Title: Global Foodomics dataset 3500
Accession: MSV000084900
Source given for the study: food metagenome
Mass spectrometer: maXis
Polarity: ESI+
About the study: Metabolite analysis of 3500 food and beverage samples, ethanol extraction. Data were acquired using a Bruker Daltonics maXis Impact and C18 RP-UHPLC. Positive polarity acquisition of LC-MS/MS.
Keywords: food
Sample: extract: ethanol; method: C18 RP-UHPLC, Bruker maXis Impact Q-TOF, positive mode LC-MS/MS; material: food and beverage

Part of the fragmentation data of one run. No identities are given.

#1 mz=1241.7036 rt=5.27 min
strong (>30%): 231.174 233.131 421.180 441.315 613.814 649.334 649.833 722.869 723.372 730.965 731.467 734.386 734.888 779.413 779.914 807.921 808.424 864.465 864.966 865.468 921.008 921.508 922.010 1002.544 1003.042 1094.689 1131.097 1131.595 1132.096 1132.592 1151.714 1152.712 1241.700
medium (5-30%): 211.148 835.953 898.565

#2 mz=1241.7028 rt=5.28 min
strong (>30%): 136.078 143.120 169.136 231.174 233.131 261.128 292.133 421.175 441.314 613.812 649.334 649.836 650.333 722.869 723.372 730.964 731.465 734.386 734.887 779.412 779.912 807.920 808.424 864.465 864.965 865.467 921.008 921.512 922.011 1094.687 1131.091 1131.596 1132.093 1151.709 1152.715 1241.700

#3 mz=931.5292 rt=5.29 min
strong (>30%): 86.098 120.083 136.077 143.119 169.136 171.116 183.152 197.132 211.147 231.174 233.133 258.113 261.127 292.134 421.178 441.314 613.811 649.331 649.835 722.869 723.367 734.385 779.410 779.910 835.951 836.455
medium (5-30%): 614.313 615.881 650.333 730.961 731.468 734.887 735.390 864.464 864.965 921.538

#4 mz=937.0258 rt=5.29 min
strong (>30%): 70.067 86.099 120.083 136.077 143.119 169.136 183.152 187.148 197.131 211.147 217.138 226.121 231.174 233.133 261.127 326.177 395.238
medium (5-30%): 101.074 110.074 129.105 173.131 195.118 226.158 245.132 258.112 278.154 292.133 296.164 310.217 367.239 377.222 421.180 441.315 526.277 615.884 616.380

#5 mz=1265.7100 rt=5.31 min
strong (>30%): 245.117 583.330 584.338 638.359 827.442 1032.623
medium (5-30%): 86.097 136.078 169.137 183.152 197.131 203.106 211.148 217.136 231.100 231.174 296.200 303.135 324.231 340.166 341.188 342.185 367.245 395.235 441.316 455.268 472.299 526.287 730.964 731.462 828.445 1033.630 1034.625 1094.681 1151.705 1152.714

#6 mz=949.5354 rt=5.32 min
strong (>30%): 70.067 86.098 120.082 136.078 169.136 183.152 187.147 197.132 211.147 226.122 231.172 245.119 278.153 292.134 340.167
medium (5-30%): 101.073 110.073 114.093 129.105 173.131 181.101 201.126 213.164 215.142 217.138 296.165 296.198 323.177 367.238 377.224 395.234 441.313 455.271 526.278 583.329 638.357

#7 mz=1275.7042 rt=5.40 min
strong (>30%): 227.106 475.227 583.331 1057.552
medium (5-30%): 197.129 217.137 226.122 249.133 296.203 326.175 340.164 342.183 365.222 395.268 409.249 453.251 455.273 476.232 477.227 507.262 537.312 584.335 603.288 609.348 638.358 639.359 809.420 867.972 871.482 908.499 933.546 934.554 1032.623 1033.630 1058.552 1059.557

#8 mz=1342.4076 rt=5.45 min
strong (>30%): 227.104 326.174 475.227 583.329 1057.546
medium (5-30%): 249.128 296.201 300.193 340.166 342.184 365.218 395.269 409.248 453.249 455.270 463.260 476.230 477.232 537.304 584.334 603.286 638.357 639.358 682.398 707.383 908.492 933.547 968.033 968.535 969.035 1032.619 1033.621 1058.546 1059.553 1071.598 1072.599

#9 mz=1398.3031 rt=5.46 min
strong (>30%): 541.283 688.357 801.442 914.521 1398.306
medium (5-30%): 183.149 211.146 227.104 231.173 339.207 342.191 410.245 413.208 441.307 470.253 475.230 542.283 557.311 583.325 670.393 730.966 731.464 742.457 783.485 802.437 898.553 915.523 1077.582 1078.583 1094.681 1095.680 1151.700 1152.698 1205.642 1334.699 1335.700

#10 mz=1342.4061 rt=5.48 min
strong (>30%): 326.175 475.226 583.331 1057.548
medium (5-30%): 136.075 197.129 227.104 296.201 300.195 340.162 342.188 365.220 395.272 409.251 453.252 455.272 463.257 476.230 477.229 537.309 584.331 609.337 610.355 638.356 639.361 707.391 864.465 908.495 933.545 968.523 969.033 1032.624 1033.616 1058.560 1059.546 1071.592

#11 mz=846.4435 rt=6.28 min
strong (>30%): 119.086 415.212 437.193
medium (5-30%): 135.080 281.138 416.216 438.198
weak (<5%): 120.088 129.054 136.085 147.066 282.143 432.239

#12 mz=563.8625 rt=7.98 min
strong (>30%): 563.862
medium (5-30%): 89.059 144.075 282.276 310.307 333.188

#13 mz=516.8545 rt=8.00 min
strong (>30%): 89.059 133.085 144.077 177.113 333.192

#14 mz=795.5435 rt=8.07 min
strong (>30%): 795.545
weak (<5%): 133.085

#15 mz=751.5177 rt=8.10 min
strong (>30%): 751.518

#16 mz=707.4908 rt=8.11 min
strong (>30%): 707.492

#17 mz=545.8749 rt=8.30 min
strong (>30%): 133.085 144.076

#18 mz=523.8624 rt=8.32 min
strong (>30%): 89.060 133.085 377.212

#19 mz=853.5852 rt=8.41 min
strong (>30%): 853.588
weak (<5%): 133.086

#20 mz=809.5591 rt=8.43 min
strong (>30%): 809.560
medium (5-30%): 184.073 626.591 750.578
weak (<5%): 627.587 751.577

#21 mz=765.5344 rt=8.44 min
strong (>30%): 765.532

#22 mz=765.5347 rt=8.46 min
strong (>30%): 765.532
weak (<5%): 184.074

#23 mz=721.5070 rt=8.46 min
strong (>30%): 721.507

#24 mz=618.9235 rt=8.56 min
strong (>30%): 393.971 475.992 477.989 540.008 558.013
medium (5-30%): 177.109 289.941 291.937 331.954 351.957 413.978 415.969 455.988 457.986 541.009 602.021
weak (<5%): 89.060 133.088 185.951 268.924 274.929 309.950 333.184 352.947 353.957 371.965 373.967 391.976 416.957 478.974 479.006 494.007 496.008

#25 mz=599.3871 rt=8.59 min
strong (>30%): 599.387
weak (<5%): 133.089 144.074

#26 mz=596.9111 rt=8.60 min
strong (>30%): 89.060 133.085 333.193

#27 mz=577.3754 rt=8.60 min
strong (>30%): 577.374
medium (5-30%): 133.087
weak (<5%): 89.059 144.078 177.113

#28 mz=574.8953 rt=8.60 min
strong (>30%): 177.114

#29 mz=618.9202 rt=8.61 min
strong (>30%): 477.986 540.005 558.016
medium (5-30%): 125.993 269.938 274.936 289.939 291.940 331.954 333.952 351.959 393.970 413.978 415.969 455.983 475.995 541.013
weak (<5%): 268.986 290.928 309.956 311.944 329.962 353.948 373.966 395.966 457.986 559.016

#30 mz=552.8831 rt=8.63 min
strong (>30%): 89.060 133.088 177.113 550.634

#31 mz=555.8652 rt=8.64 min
strong (>30%): 555.863
medium (5-30%): 177.117 377.213 553.259

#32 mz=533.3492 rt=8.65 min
strong (>30%): 533.349
weak (<5%): 133.083 135.004 377.212 530.337

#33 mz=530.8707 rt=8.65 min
strong (>30%): 89.061 133.084 135.002

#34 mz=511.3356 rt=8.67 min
strong (>30%): 511.333
medium (5-30%): 133.086 177.109 333.187
weak (<5%): 144.075

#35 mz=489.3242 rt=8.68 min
strong (>30%): 489.322
medium (5-30%): 177.114 333.185 377.222

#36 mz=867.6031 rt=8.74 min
strong (>30%): 867.602
medium (5-30%): 809.650
weak (<5%): 750.576 810.652

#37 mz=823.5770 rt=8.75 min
strong (>30%): 823.575

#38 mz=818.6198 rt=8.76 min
strong (>30%): 184.074
medium (5-30%): 133.087 185.077 633.585
weak (<5%): 125.000 186.078 211.247 634.587 815.690 818.631

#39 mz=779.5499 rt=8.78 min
strong (>30%): 779.550
medium (5-30%): 184.074
weak (<5%): 124.998 185.077

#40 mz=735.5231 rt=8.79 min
strong (>30%): 735.523
